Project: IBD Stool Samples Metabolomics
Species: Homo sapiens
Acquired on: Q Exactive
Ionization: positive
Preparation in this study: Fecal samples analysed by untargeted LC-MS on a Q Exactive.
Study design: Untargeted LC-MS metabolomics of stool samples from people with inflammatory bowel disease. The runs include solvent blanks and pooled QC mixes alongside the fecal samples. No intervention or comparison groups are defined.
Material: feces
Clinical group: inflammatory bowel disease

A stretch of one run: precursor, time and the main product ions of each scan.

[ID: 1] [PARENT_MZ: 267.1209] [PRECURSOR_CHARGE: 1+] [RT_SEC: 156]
95.086: 7
135.081: 5
152.071: 10
179.108: 7
197.118: 6
204.102: 6
206.118: 5
221.129: 6
222.113: 10
233.154: 8
249.112: 8
249.123: 5
250.108: 10
267.121: 100
$$$$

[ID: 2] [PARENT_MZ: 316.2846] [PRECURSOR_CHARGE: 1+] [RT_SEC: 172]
86.096: 7
89.060: 4
123.044: 7
125.149: 4
127.093: 5
130.158: 4
147.081: 5
171.906: 5
191.071: 6
217.097: 8
253.165: 5
263.128: 5
299.140: 5
316.285: 100
$$$$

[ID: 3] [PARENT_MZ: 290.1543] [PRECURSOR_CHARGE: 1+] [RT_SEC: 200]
91.889: 7
93.070: 4
97.065: 4
101.060: 4
107.050: 4
144.081: 4
166.087: 5
169.086: 5
219.139: 4
230.120: 4
231.150: 10
246.129: 6
272.129: 5
290.154: 100
$$$$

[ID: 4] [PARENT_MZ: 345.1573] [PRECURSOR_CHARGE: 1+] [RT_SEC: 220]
109.065: 12
133.086: 9
145.102: 10
148.074: 8
180.102: 8
202.084: 20
238.075: 8
256.085: 11
265.893: 8
288.160: 10
302.176: 11
327.168: 15
330.170: 10
345.158: 100
$$$$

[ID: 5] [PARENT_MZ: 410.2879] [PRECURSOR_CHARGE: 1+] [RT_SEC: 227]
69.070: 65
72.081: 65
73.102: 43
83.086: 50
91.888: 72
95.086: 50
107.085: 46
145.102: 48
195.139: 48
231.138: 52
259.310: 51
280.144: 43
372.300: 45
375.254: 100
$$$$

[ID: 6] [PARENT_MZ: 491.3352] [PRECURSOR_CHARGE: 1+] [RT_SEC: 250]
71.050: 7
81.070: 11
85.065: 7
90.977: 10
93.070: 11
95.086: 8
99.080: 6
115.087: 16
145.101: 7
149.096: 11
161.133: 7
165.091: 9
288.922: 8
491.335: 100
$$$$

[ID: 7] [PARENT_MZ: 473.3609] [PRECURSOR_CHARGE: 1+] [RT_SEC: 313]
64.978: 12
69.070: 7
95.086: 8
109.101: 13
147.117: 8
151.076: 14
165.091: 8
187.148: 7
191.107: 14
191.180: 11
200.953: 7
350.343: 7
393.172: 7
473.361: 100
$$$$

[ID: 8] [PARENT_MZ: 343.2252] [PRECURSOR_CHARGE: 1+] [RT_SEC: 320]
80.948: 6
81.070: 6
84.991: 4
89.060: 10
90.977: 10
95.086: 6
123.081: 4
123.117: 5
133.086: 7
149.133: 4
195.877: 4
216.984: 4
250.240: 4
343.225: 100
$$$$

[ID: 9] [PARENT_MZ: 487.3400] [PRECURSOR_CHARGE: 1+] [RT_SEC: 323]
80.948: 11
90.977: 9
93.950: 4
95.085: 6
109.101: 5
121.101: 5
139.112: 5
173.133: 5
191.107: 5
216.923: 5
226.952: 5
331.699: 4
337.272: 10
487.340: 100
$$$$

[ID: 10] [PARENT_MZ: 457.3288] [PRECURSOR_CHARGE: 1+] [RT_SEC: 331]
57.071: 10
81.070: 10
89.060: 10
91.889: 16
95.086: 15
98.985: 12
109.102: 16
119.086: 12
121.102: 10
149.097: 21
149.133: 10
155.011: 16
165.091: 10
457.329: 100
$$$$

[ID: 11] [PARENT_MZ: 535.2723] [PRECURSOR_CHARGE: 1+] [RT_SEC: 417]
67.055: 13
69.070: 12
79.055: 10
81.070: 15
89.060: 10
95.086: 15
97.101: 10
107.086: 10
119.086: 11
121.102: 9
145.101: 10
283.189: 9
311.220: 18
535.272: 100
$$$$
